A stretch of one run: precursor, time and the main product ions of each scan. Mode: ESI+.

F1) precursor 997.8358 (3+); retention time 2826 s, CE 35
672.6798,4 / 673.4428,3 / 723.8455,4 / 878.7679,5 / 888.5161,4 / 891.4340,6 / 893.1216,5 / 917.1604,5 /
924.8557,4 / 930.8817,25 / 945.5410,5 / 948.5242,6 / 954.4667,55 / 955.4738,5 / 966.7473,7 / 983.4048,3 /
1030.9495,5 / 1104.2427,5 / 1160.8810,58 / 1161.6033,5 / 1162.3867,5 / 1260.8795,3 / 1275.0884,7 / 1331.5485,9 /
1332.6118,4 / 1355.0251,10 / 1395.3134,5 / 1915.8888,6 / 1922.5165,17 / 1948.9430,4 / 1962.0316,100 / 1963.0223,5 /
1964.1868,10 / 1974.1754,11 / 1984.5409,9 / 1998.9994,33

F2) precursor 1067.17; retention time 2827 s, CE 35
350.3101,4 / 539.4280,2 / 652.5829,3 / 707.3895,2 / 720.4418,4 / 740.5585,2 / 912.9823,3 / 925.5695,9 /
928.2465,4 / 929.2258,2 / 940.8923,17 / 960.6001,2 / 963.0620,20 / 964.9299,2 / 966.9015,3 / 968.5815,2 /
977.6942,2 / 984.3676,17 / 986.0194,16 / 993.0441,65 / 993.9924,7 / 996.2869,4 / 999.4969,4 / 1003.1584,15 /
1005.4094,100 / 1006.5261,15 / 1014.2382,82 / 1022.7812,23 / 1023.5486,24 / 1034.5441,3 / 1035.6113,13 / 1042.8191,18 /
1046.0995,5 / 1048.2781,6 / 1053.9872,10 / 1055.4780,9

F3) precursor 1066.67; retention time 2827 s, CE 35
334.1355,8 / 350.3856,2 / 630.7032,15 / 694.5370,11 / 797.6455,8 / 839.3022,8 / 868.4017,16 / 873.9235,9 /
895.2440,19 / 904.4519,10 / 908.6194,5 / 946.1681,10 / 948.3344,26 / 961.1361,51 / 972.1863,12 / 975.4167,56 /
977.5164,25 / 983.4998,16 / 985.7346,91 / 990.3000,11 / 993.0859,100 / 1011.7866,54 / 1013.7109,56 / 1023.1582,42 /
1030.6423,20 / 1043.1887,20 / 1049.0798,57 / 1053.9871,26

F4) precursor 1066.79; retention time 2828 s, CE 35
426.1964,8 / 478.8203,6 / 496.5739,17 / 544.3391,9 / 596.3463,6 / 680.5227,8 / 689.6136,10 / 705.4506,18 /
749.0569,6 / 753.1934,48 / 787.5197,26 / 797.6234,6 / 816.2629,5 / 920.2883,6 / 932.0609,12 / 933.2991,8 /
940.7322,26 / 954.6823,16 / 960.6603,22 / 962.6428,41 / 967.9143,18 / 974.0332,12 / 976.1338,5 / 983.8811,97 /
985.6536,20 / 991.6296,50 / 992.7161,34 / 1002.5481,41 / 1005.6036,100 / 1012.5177,14 / 1016.4128,13 / 1023.4739,45 /
1035.4097,50 / 1043.1604,54 / 1050.5944,21 / 1054.0961,10

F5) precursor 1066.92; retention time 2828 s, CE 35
363.3286,4 / 403.2900,2 / 477.5690,9 / 492.1831,3 / 525.4988,5 / 685.4601,3 / 715.5593,5 / 719.4199,5 /
777.5796,6 / 811.4611,7 / 921.0312,9 / 941.1277,12 / 942.7410,5 / 956.2574,17 / 964.3854,17 / 970.7457,16 /
976.8643,15 / 984.1831,53 / 985.8423,25 / 986.6910,5 / 988.2330,5 / 989.2524,5 / 992.8372,21 / 997.4707,11 /
998.6890,3 / 1000.4006,9 / 1002.8417,43 / 1003.6224,3 / 1005.7310,68 / 1006.3711,28 / 1014.0009,78 / 1016.1587,12 /
1021.7147,4 / 1023.1885,100 / 1038.5251,9 / 1050.9667,6

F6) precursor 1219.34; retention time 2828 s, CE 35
738.7766,3 / 844.8057,2 / 897.0383,3 / 897.6429,2 / 907.7334,3 / 940.4895,8 / 947.2379,4 / 954.9020,3 /
977.2991,6 / 985.5305,7 / 986.2678,11 / 1065.0254,4 / 1086.6848,2 / 1100.6964,5 / 1106.4739,2 / 1112.6565,2 /
1120.5049,6 / 1124.7328,18 / 1125.8672,7 / 1134.6989,100 / 1135.3792,8 / 1138.5972,16 / 1146.4100,9 / 1148.8038,50 /
1149.5006,5 / 1151.0909,2 / 1156.5638,7 / 1159.0752,76 / 1162.0933,2 / 1165.6295,3 / 1169.0461,44 / 1169.7185,30 /
1175.8040,5 / 1189.1628,8 / 1190.6672,4 / 1193.5870,13

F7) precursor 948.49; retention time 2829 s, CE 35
350.2862,7 / 426.1820,6 / 657.6424,17 / 667.5287,4 / 712.6515,4 / 810.4614,7 / 812.5745,7 / 833.9711,8 /
846.0901,9 / 859.2695,4 / 861.5096,4 / 867.6998,33 / 873.5852,3 / 874.7700,27 / 879.6807,10 / 880.5766,12 /
882.6984,57 / 887.7320,4 / 891.2891,7 / 892.9791,12 / 893.6898,59 / 896.5630,5 / 897.3563,5 / 906.1038,8 /
909.6059,100 / 910.9139,13 / 914.5602,8 / 916.3813,9 / 918.1440,12 / 919.9100,4 / 925.6894,19 / 928.6771,7 /
930.5351,13 / 931.6178,7 / 932.5240,11 / 937.7615,17

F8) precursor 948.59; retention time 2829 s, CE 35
408.4064,7 / 522.3732,7 / 658.1566,21 / 714.1450,6 / 741.0928,8 / 746.7202,6 / 772.1280,6 / 778.5085,7 /
806.5301,8 / 812.6131,15 / 813.5467,8 / 816.6839,6 / 823.3817,13 / 835.8242,30 / 856.8329,20 / 859.5000,17 /
873.2783,10 / 880.4493,55 / 881.0682,13 / 882.6735,57 / 885.2000,10 / 893.8165,31 / 894.7207,17 / 901.6314,100 /
905.2094,9 / 907.2834,10 / 909.2512,39 / 910.3525,21 / 916.0561,19 / 917.2766,9 / 918.3580,29 / 921.9949,23 /
925.3658,8 / 926.0998,44 / 928.9269,10 / 930.2870,7

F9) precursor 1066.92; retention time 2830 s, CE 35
440.2960,6 / 477.3251,17 / 521.2057,15 / 677.3032,6 / 807.0195,10 / 818.7701,8 / 870.4750,6 / 887.6074,7 /
894.9889,9 / 940.1793,52 / 962.8213,36 / 969.2583,26 / 976.3577,30 / 982.8477,30 / 987.0198,6 / 987.8888,14 /
990.6031,46 / 991.8983,6 / 993.3456,81 / 994.1980,6 / 1000.2107,6 / 1002.8854,44 / 1005.2039,88 / 1006.0039,44 /
1014.4539,80 / 1016.9872,33 / 1020.0679,36 / 1021.6957,13 / 1023.1395,100 / 1023.9570,11 / 1033.7649,25 / 1036.7827,19 /
1038.3611,24 / 1039.6178,57 / 1044.3370,26 / 1055.3984,20

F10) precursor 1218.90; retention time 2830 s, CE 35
381.0408,8 / 821.8084,6 / 977.3093,9 / 985.7393,54 / 986.6582,8 / 1026.8109,17 / 1043.2830,7 / 1086.1493,13 /
1120.4214,20 / 1122.0830,34 / 1124.5930,70 / 1130.1567,20 / 1131.0127,39 / 1131.6294,9 / 1134.6034,100 / 1138.4198,16 /
1144.6196,25 / 1145.7971,18 / 1148.8145,58 / 1150.7700,8 / 1154.6355,8 / 1158.9243,92 / 1162.6287,14 / 1165.0358,22 /
1166.5498,22 / 1169.1868,18 / 1170.2695,11 / 1171.3160,7 / 1173.0652,50 / 1179.4521,24 / 1185.1238,14 / 1187.7236,9 /
1189.8657,6 / 1193.7981,19 / 1206.1101,7 / 1208.1819,15

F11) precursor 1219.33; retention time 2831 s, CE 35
699.9476,3 / 871.0625,2 / 936.2935,5 / 940.5398,17 / 977.5575,3 / 985.6678,10 / 986.4558,12 / 993.7856,3 /
1042.8387,4 / 1071.6548,3 / 1100.3889,3 / 1109.8081,5 / 1111.1510,3 / 1114.4161,6 / 1124.9792,25 / 1127.2920,8 /
1128.4457,5 / 1132.0547,6 / 1134.7676,100 / 1137.3232,3 / 1138.5042,11 / 1146.1367,3 / 1148.9458,76 / 1158.7722,47 /
1159.4382,41 / 1160.3580,3 / 1165.1403,11 / 1166.7542,3 / 1169.1379,82 / 1170.2458,2 / 1173.8779,8 / 1179.8748,5 /
1183.0093,4 / 1185.4512,4 / 1190.3137,4 / 1193.7889,13

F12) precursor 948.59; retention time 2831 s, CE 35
350.2119,14 / 528.0336,10 / 662.4042,12 / 689.5304,10 / 694.6520,10 / 752.9852,17 / 813.0114,36 / 830.5704,9 /
832.2027,19 / 852.4595,9 / 856.3931,24 / 861.6005,11 / 867.5943,21 / 874.6306,14 / 875.2808,29 / 880.6891,85 /
882.6397,84 / 884.0469,20 / 885.4343,15 / 887.2214,12 / 888.4954,38 / 890.6429,9 / 893.9703,100 / 895.1481,21 /
902.6715,48 / 905.7993,12 / 909.8578,73 / 910.8528,17 / 911.8023,14 / 914.8313,35 / 916.3594,20 / 925.8172,23 /
929.0297,29 / 931.8936,20 / 933.2596,14 / 938.6985,9

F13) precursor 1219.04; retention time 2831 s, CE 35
810.9931,6 / 830.9771,3 / 891.9401,7 / 926.7076,3 / 940.7493,17 / 958.5262,4 / 971.1373,4 / 976.5341,6 /
977.5083,6 / 985.8732,25 / 1026.3678,5 / 1057.4813,5 / 1071.9220,9 / 1073.9659,9 / 1100.6306,7 / 1113.9456,3 /
1124.4822,42 / 1130.7239,12 / 1131.9143,9 / 1134.5522,89 / 1135.4567,3 / 1136.9823,6 / 1138.2954,4 / 1139.9802,4 /
1149.0251,54 / 1149.9396,5 / 1151.1191,4 / 1159.0498,39 / 1164.0208,3 / 1168.9460,100 / 1169.9175,3 / 1173.5613,25 /
1180.1036,6 / 1187.8833,3 / 1190.6633,6 / 1193.1926,12

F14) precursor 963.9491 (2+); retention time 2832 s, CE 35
547.5905,24 / 548.4742,71 / 619.7014,14 / 620.5611,13 / 696.0434,30 / 791.3068,11 / 827.5206,14 / 833.1016,11 /
866.0392,13 / 876.5747,15 / 896.7451,15 / 904.4191,23 / 911.2242,18 / 937.5765,34 / 944.9956,71 / 946.1387,19 /
1005.3611,19 / 1016.5283,19 / 1023.7545,32 / 1043.4869,28 / 1051.6047,22 / 1083.8818,17 / 1087.7169,23 / 1136.4614,11 /
1138.4106,14 / 1152.0256,48 / 1155.9307,17 / 1162.4437,20 / 1237.3828,15 / 1308.4054,35 / 1379.4120,100 / 1503.4454,12 /
1752.3326,17 / 1847.4055,12 / 1895.0037,22 / 1914.3289,26

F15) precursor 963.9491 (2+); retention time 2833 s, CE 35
548.4066,55 / 619.5190,19 / 690.6723,3 / 791.2745,7 / 876.1501,6 / 876.8831,3 / 904.3122,10 / 914.4539,3 /
927.8464,3 / 936.6149,3 / 945.2243,5 / 951.2576,2 / 955.0389,2 / 994.3736,4 / 1023.5654,7 / 1051.1793,9 /
1055.7135,2 / 1096.8350,3 / 1114.3649,4 / 1197.8152,2 / 1237.5369,4 / 1308.3104,22 / 1328.1393,4 / 1379.2937,100 /
1380.3993,8 / 1388.5826,3 / 1662.1417,2 / 1752.4773,2 / 1799.8473,3 / 1844.6769,3 / 1846.8503,2 / 1886.0194,2 /
1910.0729,4 / 1913.3362,2 / 1914.8900,3 / 1920.1168,3

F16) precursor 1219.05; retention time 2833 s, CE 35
421.3963,3 / 895.0911,6 / 936.3120,7 / 940.6869,6 / 967.5952,3 / 985.9822,15 / 1000.8513,5 / 1038.3843,3 /
1042.6790,8 / 1084.6805,3 / 1095.9806,5 / 1098.2218,4 / 1100.4249,36 / 1102.9104,4 / 1112.3073,6 / 1119.9045,5 /
1124.4163,24 / 1125.1223,3 / 1132.4451,6 / 1134.7393,82 / 1135.5044,4 / 1137.6304,10 / 1145.0527,9 / 1148.7817,89 /
1152.5112,6 / 1155.1812,6 / 1156.1329,5 / 1158.8358,59 / 1169.1635,100 / 1170.8778,6 / 1173.5465,10 / 1180.4861,4 /
1189.8163,6 / 1193.1119,9 / 1194.2712,9 / 1199.4487,7

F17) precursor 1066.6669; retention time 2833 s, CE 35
916.5670,13 / 936.6764,19 / 956.2710,16 / 959.5520,12 / 962.0704,26 / 963.2367,32 / 976.2634,54 / 981.5663,41 /
984.1418,44 / 992.8174,62 / 993.6614,23 / 999.6809,34 / 1002.1086,22 / 1005.0935,100 / 1006.2587,20 / 1014.0439,15 /
1019.4723,31 / 1023.1012,33 / 1023.7218,19 / 1029.6006,18

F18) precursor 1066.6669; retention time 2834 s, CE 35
941.0192,15 / 957.4862,10 / 976.1499,22 / 983.8242,12 / 984.5038,16 / 985.7123,15 / 987.5001,7 / 992.9998,69 /
993.7109,18 / 1002.9606,8 / 1005.4454,100 / 1006.2733,28 / 1014.2853,16 / 1020.0872,11 / 1023.2026,24 / 1039.6752,9 /
1041.9116,8 / 1043.1895,12 / 1044.1077,34 / 1053.6238,29

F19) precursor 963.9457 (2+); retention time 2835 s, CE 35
288.1791,2 / 548.4418,63 / 619.3868,13 / 690.4974,4 / 770.5561,2 / 791.2306,2 / 876.5906,4 / 883.2834,3 /
904.2875,21 / 922.1412,3 / 930.7626,4 / 934.2391,5 / 940.9800,3 / 946.2186,3 / 1023.5446,6 / 1051.1829,7 /
1092.7324,2 / 1108.5662,3 / 1130.3857,3 / 1146.8451,2 / 1158.9751,2 / 1163.4722,3 / 1207.5359,2 / 1224.7355,2 /
1237.1731,7 / 1308.3597,26 / 1309.4169,4 / 1361.1859,2 / 1379.2493,100 / 1380.3726,5 / 1745.3688,5 / 1752.2120,2 /
1752.8392,2 / 1893.0964,9 / 1905.4664,2 / 1920.8741,5

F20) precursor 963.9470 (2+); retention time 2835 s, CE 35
487.0973,7 / 501.2700,8 / 515.4625,8 / 548.4591,57 / 618.5231,19 / 619.6308,26 / 632.5739,12 / 771.9421,11 /
858.7833,15 / 876.7228,20 / 904.1383,22 / 918.6022,19 / 927.8597,23 / 931.8849,19 / 941.1921,22 / 945.5787,19 /
952.9824,14 / 1018.0127,18 / 1049.8384,25 / 1051.6270,20 / 1056.0839,12 / 1062.5647,18 / 1097.3204,11 / 1114.5055,10 /
1203.4297,9 / 1207.7996,15 / 1240.0350,10 / 1308.1154,33 / 1309.6490,8 / 1379.3334,100 / 1473.8021,11 / 1758.4919,11 /
1834.3352,14 / 1899.3422,9 / 1906.8083,16 / 1924.3817,62

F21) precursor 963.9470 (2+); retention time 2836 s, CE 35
548.3663,71 / 549.5257,32 / 619.5319,14 / 620.4086,8 / 690.3962,3 / 691.5032,3 / 791.2049,3 / 836.9163,3 /
876.6506,7 / 877.7143,6 / 903.5258,3 / 904.5108,9 / 922.9983,5 / 947.6907,2 / 951.8177,4 / 1024.3416,16 /
1043.5123,3 / 1050.2097,6 / 1051.3973,9 / 1052.2510,8 / 1057.6265,7 / 1104.7296,3 / 1106.4736,3 / 1108.4167,3 /
1237.3019,6 / 1238.3136,4 / 1308.1925,18 / 1309.4147,27 / 1310.3278,5 / 1379.4894,66 / 1380.4178,100 / 1381.3800,10 /
1753.3959,6 / 1795.3513,6 / 1815.8992,2 / 1901.2130,3

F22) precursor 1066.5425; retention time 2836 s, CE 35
892.6383,32 / 982.0432,18 / 983.8693,22 / 985.7264,19 / 990.7800,56 / 992.8466,100 / 1002.9758,16 / 1005.2261,40 /
1006.1407,65 / 1008.0577,22 / 1014.2186,25 / 1023.3053,41 / 1043.9895,27 / 1045.3997,12 / 1051.3091,20

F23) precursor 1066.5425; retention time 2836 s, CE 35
956.0077,33 / 962.8861,55 / 975.9415,48 / 982.1248,41 / 984.1316,49 / 986.3844,62 / 987.5493,44 / 988.4905,25 /
993.0803,80 / 1005.3328,86 / 1006.1791,100 / 1006.8871,34 / 1013.9894,75 / 1023.1797,25 / 1042.5356,40 / 1051.8074,28

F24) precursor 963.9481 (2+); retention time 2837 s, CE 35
310.2198,4 / 548.4348,18 / 595.0475,5 / 603.4218,4 / 618.4778,4 / 619.4772,11 / 704.0627,5 / 803.5551,5 /
819.3776,4 / 832.8679,13 / 845.3157,5 / 847.5991,3 / 860.5883,4 / 885.8933,6 / 922.7623,4 / 944.0327,7 /
945.4739,7 / 946.0981,7 / 949.2524,17 / 950.4636,13 / 1031.5491,5 / 1046.2273,15 / 1050.6956,12 / 1071.9854,12 /
1095.1473,8 / 1113.9919,5 / 1126.0247,8 / 1156.8403,8 / 1180.0026,7 / 1198.4486,7 / 1307.9662,6 / 1379.3610,47 /
1739.7325,3 / 1856.8312,6 / 1897.7460,100 / 1915.8997,7

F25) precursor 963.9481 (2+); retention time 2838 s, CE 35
288.2122,4 / 548.3594,81 / 549.5626,3 / 619.5040,12 / 731.5992,3 / 791.1863,4 / 876.7413,8 / 891.1624,4 /
904.1434,16 / 916.2368,4 / 930.5686,3 / 936.1843,6 / 978.9475,4 / 989.6267,3 / 1012.1889,7 / 1023.6282,11 /
1051.3092,25 / 1097.5419,5 / 1108.1689,3 / 1130.4524,5 / 1211.8638,3 / 1236.7715,3 / 1237.5206,4 / 1250.7078,3 /
1289.4087,3 / 1308.4233,23 / 1379.3372,100 / 1380.4669,9 / 1752.7048,6 / 1828.7400,4 / 1879.4923,7 / 1889.9128,5 /
1891.5588,21 / 1893.3811,3 / 1919.3571,12 / 1927.6130,14

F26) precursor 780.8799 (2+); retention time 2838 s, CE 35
312.2831,5 / 313.6128,3 / 399.9608,6 / 493.2241,44 / 513.1979,4 / 595.2468,6 / 673.1723,6 / 690.2462,5 /
698.5809,2 / 708.5904,10 / 720.3199,8 / 722.9958,5 / 763.2087,16 / 764.5694,2 / 766.3131,7 / 766.9930,4 /
772.2888,10 / 795.3990,14 / 853.3262,14 / 882.7507,4 / 918.7183,3 / 920.8513,7 / 1031.8606,11 / 1041.0947,5 /
1048.5029,5 / 1050.7529,3 / 1068.6099,100 / 1069.4807,32 / 1166.1353,2 / 1249.6290,8 / 1250.9567,3 / 1264.5588,26 /
1265.3009,4 / 1379.4252,9 / 1380.1554,3 / 1380.9121,5

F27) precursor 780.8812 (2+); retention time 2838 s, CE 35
312.1484,5 / 406.0141,3 / 493.5263,13 / 552.1503,13 / 595.3361,5 / 651.9382,8 / 661.8973,3 / 680.9741,4 /
690.4623,6 / 708.3412,8 / 712.7412,7 / 718.5515,4 / 720.4982,7 / 753.7964,6 / 762.3629,5 / 766.8058,4 /
772.8041,3 / 802.7141,13 / 832.5723,10 / 853.5146,15 / 888.9929,5 / 946.7813,4 / 954.3387,3 / 966.1297,10 /
966.7505,6 / 967.6036,4 / 1050.5328,7 / 1068.6199,100 / 1117.4585,5 / 1127.6493,4 / 1131.3728,6 / 1247.7047,3 /
1249.4667,18 / 1264.7764,71 / 1277.2223,4 / 1379.6084,30

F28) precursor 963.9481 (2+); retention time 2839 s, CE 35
548.3907,70 / 549.4977,24 / 619.5451,15 / 620.4924,5 / 691.5771,4 / 733.7766,3 / 819.7550,3 / 862.4868,3 /
867.3079,3 / 876.5269,4 / 900.8326,3 / 904.4866,10 / 905.2057,14 / 951.2326,3 / 1023.6046,3 / 1024.6710,7 /
1051.3772,5 / 1052.3052,14 / 1108.2653,3 / 1114.9343,3 / 1160.4753,8 / 1177.8093,10 / 1208.7952,3 / 1237.5005,6 /
1238.4016,5 / 1308.3361,18 / 1309.3982,28 / 1379.2426,33 / 1380.2023,100 / 1381.3726,5 / 1383.8768,3 / 1753.3503,4 /
1768.7375,7 / 1871.7351,12 / 1876.2469,8 / 1910.2963,3

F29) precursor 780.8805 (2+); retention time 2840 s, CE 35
392.9311,4 / 493.4619,12 / 585.2165,3 / 657.8358,2 / 681.5229,4 / 690.5652,2 / 708.5285,4 / 711.7717,9 /
743.1843,3 / 748.4260,4 / 750.3589,3 / 751.7447,3 / 755.3764,3 / 760.1100,9 / 762.6307,21 / 766.4593,5 /
795.4594,3 / 831.6852,3 / 834.2026,6 / 853.3539,14 / 858.5434,4 / 871.5776,4 / 896.8148,2 / 932.8798,3 /
939.5356,3 / 968.7722,6 / 985.8996,2 / 1068.6091,100 / 1140.6256,4 / 1147.9797,6 / 1249.6532,16 / 1264.6256,24 /
1314.7496,4 / 1379.3704,14 / 1414.4647,4 / 1426.1240,2

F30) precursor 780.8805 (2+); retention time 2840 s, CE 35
297.1645,4 / 312.2386,9 / 493.2888,31 / 595.3974,4 / 632.9182,4 / 690.3748,6 / 705.2722,3 / 708.4340,11 /
721.5223,7 / 729.4227,6 / 734.1458,4 / 735.0323,7 / 743.3574,3 / 753.6738,3 / 762.9686,11 / 763.8095,5 /
766.4072,10 / 795.2660,3 / 835.9359,3 / 840.4443,4 / 843.0988,4 / 853.5391,20 / 854.4835,4 / 882.4667,3 /
939.2739,5 / 966.2378,8 / 998.2628,4 / 1050.8577,3 / 1068.5339,100 / 1069.5569,16 / 1082.3162,3 / 1249.5341,23 /
1264.5137,32 / 1265.6566,10 / 1379.5718,10 / 1380.6595,4

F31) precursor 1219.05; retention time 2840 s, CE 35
407.2672,5 / 513.7617,6 / 610.1331,2 / 860.6301,3 / 875.8547,3 / 889.4572,2 / 927.4880,3 / 929.3018,12 /
940.4119,17 / 941.4595,5 / 977.4823,7 / 985.4609,24 / 986.1312,19 / 1000.7505,2 / 1042.9110,9 / 1060.1881,4 /
1124.7007,38 / 1127.7184,5 / 1132.2838,13 / 1134.7439,64 / 1141.0581,3 / 1144.8358,12 / 1146.5042,13 / 1148.9646,51 /
1153.7196,4 / 1158.9556,100 / 1162.6018,2 / 1169.0549,66 / 1170.3549,6 / 1171.2266,4 / 1173.4302,42 / 1175.1204,2 /
1180.0696,3 / 1185.2753,45 / 1187.9456,6 / 1204.3591,7

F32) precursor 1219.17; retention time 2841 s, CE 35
350.4307,3 / 419.1140,3 / 797.4255,4 / 940.6948,20 / 976.7299,7 / 985.6736,35 / 986.9125,7 / 993.9695,3 /
1042.6163,5 / 1051.8933,5 / 1073.9685,9 / 1085.2622,2 / 1096.1139,9 / 1124.3547,9 / 1129.6573,5 / 1132.1926,8 /
1134.5056,63 / 1135.1270,28 / 1142.6157,5 / 1145.4778,3 / 1146.2485,6 / 1148.8531,59 / 1154.0610,5 / 1155.7892,6 /
1157.2031,8 / 1158.9734,100 / 1159.5864,15 / 1161.9214,4 / 1169.0806,89 / 1169.8269,7 / 1173.5229,11 / 1174.2289,2 /
1179.8979,19 / 1191.1233,4 / 1193.7188,10 / 1194.3236,9

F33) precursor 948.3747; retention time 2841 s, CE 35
610.2567,23 / 723.8107,23 / 812.7535,40 / 875.3403,23 / 880.6847,57 / 882.4662,70 / 883.3138,31 / 894.0684,100 /
901.5302,80 / 909.8807,70 / 931.6061,44

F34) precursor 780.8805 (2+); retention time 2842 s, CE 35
493.2961,22 / 532.0662,4 / 662.4296,10 / 707.9589,5 / 716.4621,8 / 722.4221,9 / 744.0767,22 / 749.7846,14 /
750.3878,8 / 760.7474,4 / 763.1639,4 / 766.4686,5 / 767.8397,11 / 769.3692,5 / 795.5074,8 / 814.9672,5 /
820.6878,8 / 835.2924,6 / 853.2722,6 / 853.9395,11 / 868.6056,4 / 873.8692,11 / 925.6044,5 / 931.7039,4 /
966.5947,6 / 975.3287,5 / 1026.3196,6 / 1039.7152,11 / 1067.9980,13 / 1068.6787,100 / 1114.9807,4 / 1248.6417,4 /
1249.6436,14 / 1255.6317,12 / 1264.6465,36 / 1379.7423,13

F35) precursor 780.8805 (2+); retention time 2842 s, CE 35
297.2881,9 / 493.3137,34 / 494.3076,3 / 632.7101,3 / 658.3134,3 / 667.8246,2 / 672.4554,6 / 679.3259,4 /
690.4193,9 / 708.3072,13 / 724.1843,4 / 763.0544,9 / 766.3552,9 / 795.4644,4 / 822.1177,4 / 853.4550,12 /
890.9143,7 / 925.1404,2 / 934.0239,2 / 948.2995,3 / 950.5784,2 / 966.6587,3 / 991.9689,2 / 1002.1773,2 /
1014.6824,2 / 1050.7351,5 / 1053.1628,3 / 1068.5200,100 / 1069.5735,21 / 1231.8569,2 / 1249.4232,9 / 1250.5334,2 /
1264.7072,15 / 1265.7216,8 / 1379.6584,14 / 1380.6768,9

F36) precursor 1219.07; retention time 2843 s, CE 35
878.6699,3 / 977.1046,14 / 1124.2170,62 / 1159.0066,92 / 1169.0337,100 / 1173.6602,63 / 1194.6666,11

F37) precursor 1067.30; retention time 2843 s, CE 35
410.2928,4 / 647.4442,4 / 657.5003,5 / 727.6909,8 / 753.1289,5 / 855.1553,5 / 862.6674,5 / 940.8387,6 /
958.1584,5 / 963.4176,7 / 966.3135,6 / 970.9991,7 / 974.9565,6 / 975.9448,12 / 977.3385,4 / 984.1536,67 /
985.1355,10 / 986.0486,11 / 988.8102,5 / 991.0588,15 / 993.0786,72 / 993.8350,4 / 1003.7532,5 / 1004.4937,4 /
1005.6825,100 / 1006.6587,15 / 1010.4221,5 / 1013.9014,20 / 1014.5437,12 / 1022.7250,18 / 1023.8707,11 / 1024.9176,4 /
1038.5015,6 / 1043.8669,9 / 1045.5399,4 / 1053.7194,9

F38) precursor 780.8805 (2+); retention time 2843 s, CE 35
312.3128,14 / 415.6182,10 / 437.3344,6 / 493.3732,29 / 494.4258,6 / 594.9291,9 / 595.7762,6 / 642.7579,8 /
657.4667,7 / 683.4642,7 / 690.6520,19 / 708.5187,7 / 709.4083,9 / 762.9703,15 / 763.8421,20 / 766.5245,23 /
796.1961,11 / 809.1115,6 / 853.5092,15 / 854.3716,15 / 879.5081,8 / 883.4162,18 / 912.2205,18 / 926.4944,29 /
955.8120,11 / 1050.6567,5 / 1068.7554,50 / 1069.5538,100 / 1070.6089,21 / 1081.6410,7 / 1249.4747,12 / 1250.7688,13 /
1264.6853,6 / 1265.7968,46 / 1379.6390,11 / 1381.0028,18

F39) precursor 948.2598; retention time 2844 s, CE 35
547.8149,36 / 879.3013,75 / 881.1559,26 / 889.7325,30 / 896.5417,35 / 901.9418,100 / 915.4084,27 / 919.5343,33 /
934.7431,24

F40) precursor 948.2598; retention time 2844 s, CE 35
350.3553,23 / 751.5803,31 / 814.3268,16 / 856.5344,26 / 882.9034,44 / 893.7430,100 / 901.6726,80 / 909.4510,72 /
914.5012,14 / 926.4903,30 / 932.0184,20

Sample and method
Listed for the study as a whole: food metagenome, blank sample
Mass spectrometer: LTQ-FT (Thermo Fisher Scientific)
Sample: organism: food metagenome; food: Pork sausage Vienna
Study: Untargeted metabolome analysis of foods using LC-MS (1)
